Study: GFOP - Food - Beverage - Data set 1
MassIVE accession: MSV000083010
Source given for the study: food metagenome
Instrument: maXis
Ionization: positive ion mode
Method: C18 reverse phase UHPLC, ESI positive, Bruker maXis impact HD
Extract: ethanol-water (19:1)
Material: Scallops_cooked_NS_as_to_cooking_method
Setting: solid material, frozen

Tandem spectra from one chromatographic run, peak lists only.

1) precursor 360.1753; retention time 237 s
{"moz": [360.1773, 303.1399], "y": [100, 42]}

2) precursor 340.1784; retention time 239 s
{"moz": [337.6709, 337.1706, 163.0240], "y": [100, 87, 62]}

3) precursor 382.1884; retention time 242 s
{"moz": [382.1915, 331.1735, 349.1677], "y": [100, 32, 20]}

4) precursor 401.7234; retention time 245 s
{"moz": [391.1912, 305.1572, 99.0435, 347.1672, 331.1745, 393.2083, 375.1978, 349.1817, 233.0679, 205.0889, 133.0814, 379.6812, 379.1833, 177.1121, 303.1418, 89.0612, 251.0804, 261.1317, 260.1042, 207.0529, 111.0449, 69.0337], "y": [100, 88, 80, 71, 71, 66, 64, 63, 55, 52, 52, 50, 50, 49, 48, 47, 47, 46, 44, 41, 39, 36]}

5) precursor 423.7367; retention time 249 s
{"moz": [99.0443, 349.1799, 133.0854, 89.0607, 331.1760, 391.1954, 393.2107, 347.1624, 305.1590, 419.2203, 87.0436, 375.1953, 303.1420, 251.0844, 111.0417, 401.1831, 144.0739, 287.1466, 177.1110, 233.0691, 83.0500, 155.0719], "y": [100, 100, 76, 74, 70, 67, 67, 57, 49, 47, 44, 42, 41, 38, 38, 34, 32, 32, 31, 31, 28, 28]}

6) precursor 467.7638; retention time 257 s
{"moz": [89.0603, 133.0863, 393.2105, 305.1586, 349.1832, 437.2330, 435.2151, 303.1431], "y": [100, 70, 56, 38, 35, 33, 32, 29]}

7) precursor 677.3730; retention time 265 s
{"moz": [677.3641, 674.3548, 133.0848, 674.8563, 675.3581, 89.0595, 437.2319, 481.2632, 177.1106, 349.1815, 393.2082, 305.1577, 261.1276, 675.8628, 525.2869, 217.1038, 438.2398, 199.0935, 111.0425, 243.1209, 482.2752, 287.1525], "y": [100, 27, 16, 16, 8, 7, 6, 6, 5, 4, 4, 4, 3, 3, 3, 2, 2, 2, 2, 2, 1, 1]}

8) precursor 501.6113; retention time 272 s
{"moz": [393.2080, 481.2625, 437.2309, 133.0867, 349.1865, 89.0588, 305.1569, 261.1296, 438.2469, 217.1057, 277.0943, 251.0768, 177.1116, 419.2218], "y": [100, 99, 79, 78, 73, 56, 51, 50, 33, 30, 26, 19, 18, 18]}

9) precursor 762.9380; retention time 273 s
{"moz": [133.0851, 177.1102, 89.0596, 437.2361, 481.2636, 393.2103, 525.2889, 305.1580, 331.1744, 569.3121, 349.1854, 261.1312, 155.0686, 243.1219, 239.1461, 111.0447, 570.3247, 221.1375, 327.1987, 482.2714, 87.0423, 175.0937], "y": [100, 49, 45, 32, 28, 25, 25, 18, 16, 16, 14, 13, 13, 12, 11, 10, 10, 9, 9, 9, 9, 8]}

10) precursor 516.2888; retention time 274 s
{"moz": [437.2377, 89.0603, 481.2623, 133.0853, 393.2128, 349.1837, 305.1556, 177.1087, 261.1294, 217.1037, 277.0984, 511.7687, 438.2317, 239.1504, 251.0812, 394.2149, 514.2762], "y": [100, 87, 80, 66, 57, 43, 28, 27, 22, 19, 18, 18, 14, 13, 13, 12, 12]}

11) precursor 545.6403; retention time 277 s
{"moz": [481.2620, 525.2915, 133.0847, 437.2349, 89.0602, 393.2118, 349.1857, 305.1562, 144.0759, 526.2940, 261.1332, 177.1107, 438.2403, 482.2682, 199.0955, 155.0695, 507.2729, 243.1239, 419.2239, 350.1879, 175.0966], "y": [100, 79, 78, 71, 59, 51, 46, 45, 26, 17, 16, 16, 15, 15, 14, 12, 12, 12, 12, 11, 10]}

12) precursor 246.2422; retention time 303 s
{"moz": [246.2402, 228.2316, 88.0768, 229.2367, 106.0847, 202.2155], "y": [100, 16, 7, 4, 4, 4]}

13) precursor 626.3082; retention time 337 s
{"moz": [623.0316, 624.0339, 541.0124, 179.0484, 622.0267, 559.0184], "y": [100, 23, 13, 8, 6, 5]}

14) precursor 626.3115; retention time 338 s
{"moz": [623.0319, 624.0362, 541.0079, 559.0186, 622.0303], "y": [100, 24, 12, 5, 4]}

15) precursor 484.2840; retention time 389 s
{"moz": [182.0569, 359.2594, 126.0307, 165.0306, 183.0618, 164.0455, 131.0859, 119.0854], "y": [100, 17, 11, 10, 8, 7, 6, 5]}

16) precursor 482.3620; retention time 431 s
{"moz": [104.1069, 184.0729, 482.3621, 124.9992, 86.0966, 105.1099, 185.0760], "y": [100, 99, 83, 29, 11, 8, 7]}

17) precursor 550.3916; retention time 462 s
{"moz": [184.0723, 367.3222, 380.3157, 185.0750, 173.0195, 167.9784], "y": [100, 33, 7, 6, 5, 4]}

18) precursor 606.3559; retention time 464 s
{"moz": [465.3371, 466.3391, 434.3441, 216.0679, 91.0528, 173.0195, 143.0860, 131.0930], "y": [100, 32, 30, 21, 20, 20, 15, 15]}

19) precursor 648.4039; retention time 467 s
{"moz": [184.0729, 648.4044, 104.1063, 185.0807, 630.3811], "y": [100, 39, 25, 9, 4]}

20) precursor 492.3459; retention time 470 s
{"moz": [320.3317, 338.3414, 321.3334, 492.3488, 474.3377, 418.3075, 339.3445], "y": [100, 22, 18, 13, 8, 7, 5]}

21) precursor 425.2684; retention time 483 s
{"moz": [85.0283, 369.3004, 144.1040, 425.2710, 343.1994, 123.1188, 267.2680], "y": [100, 31, 21, 12, 9, 7, 6]}

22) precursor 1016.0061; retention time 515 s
{"moz": [186.0757, 218.1015, 432.1265, 144.0638, 252.0621, 594.1827, 138.0541, 126.0534, 433.1316, 168.0656, 270.0741, 187.0794, 204.0862, 797.2640, 530.4936, 564.1744, 219.1015, 540.1941, 414.1204, 518.5024, 348.0792, 378.0944], "y": [100, 84, 53, 30, 23, 22, 18, 14, 11, 10, 10, 9, 9, 9, 8, 7, 7, 5, 5, 5, 5, 4]}

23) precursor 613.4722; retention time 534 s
{"moz": [488.4480, 470.4377, 489.4529, 260.2359, 471.4380, 306.2740, 95.0839, 490.4543, 595.4606, 261.2307, 81.0657, 304.2626, 109.1011, 307.2837, 165.1648], "y": [100, 68, 43, 27, 26, 15, 8, 8, 8, 6, 5, 5, 5, 5, 4]}

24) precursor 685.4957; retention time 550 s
{"moz": [193.1588, 560.4714, 561.4741, 194.1604, 542.4620, 543.4892, 683.4456, 288.2358, 184.0699, 432.1289, 562.4701], "y": [100, 47, 16, 12, 9, 6, 6, 6, 5, 4, 4]}

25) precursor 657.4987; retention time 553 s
{"moz": [532.4756, 514.4651, 533.4788, 257.2268, 336.2887, 515.4659, 274.2551, 534.4856, 179.1784, 126.0319, 275.2544, 258.2309, 496.4482, 95.0859], "y": [100, 39, 34, 23, 17, 15, 14, 9, 9, 7, 5, 5, 4, 4]}

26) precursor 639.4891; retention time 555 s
{"moz": [514.4651, 496.4531, 515.4675, 163.1489, 497.4599, 258.2173, 260.2372, 516.4705, 332.2975, 93.0714, 259.2227, 334.3113, 621.4811, 256.2644, 143.0871, 241.2019, 135.1161, 107.0860, 121.1023, 498.4543], "y": [100, 52, 42, 22, 16, 15, 12, 11, 11, 9, 8, 8, 7, 7, 6, 6, 5, 5, 5, 4]}

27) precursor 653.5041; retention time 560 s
{"moz": [528.4800, 510.4694, 532.4747, 529.4819, 511.4714, 334.3119, 272.2398, 514.4637, 260.2379, 135.1182, 533.4757, 255.2126, 530.4820, 177.1669, 109.1029, 350.3067, 95.0850, 243.2097, 126.0322, 512.4786, 145.0988, 121.1004], "y": [100, 57, 49, 45, 27, 22, 21, 17, 17, 10, 9, 7, 7, 7, 7, 7, 6, 6, 5, 5, 5, 5]}

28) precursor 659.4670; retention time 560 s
{"moz": [532.4736, 514.4658, 533.4787, 260.2386, 350.3079, 243.2116, 515.4693, 261.2404, 534.4788, 95.0853, 496.4550, 109.1000, 126.0305, 639.4892], "y": [100, 43, 37, 23, 16, 13, 12, 10, 8, 7, 6, 5, 5, 5]}

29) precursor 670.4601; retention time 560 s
{"moz": [193.1578, 544.4754, 670.4580, 545.4799, 526.4600, 194.1606, 334.3121, 546.4786, 528.4807, 651.4914, 622.0303], "y": [100, 72, 66, 31, 12, 11, 10, 7, 6, 5, 4]}

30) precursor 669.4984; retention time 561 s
{"moz": [193.1586, 544.4738, 545.4763, 194.1622, 526.4608, 334.3105], "y": [100, 39, 18, 14, 9, 4]}
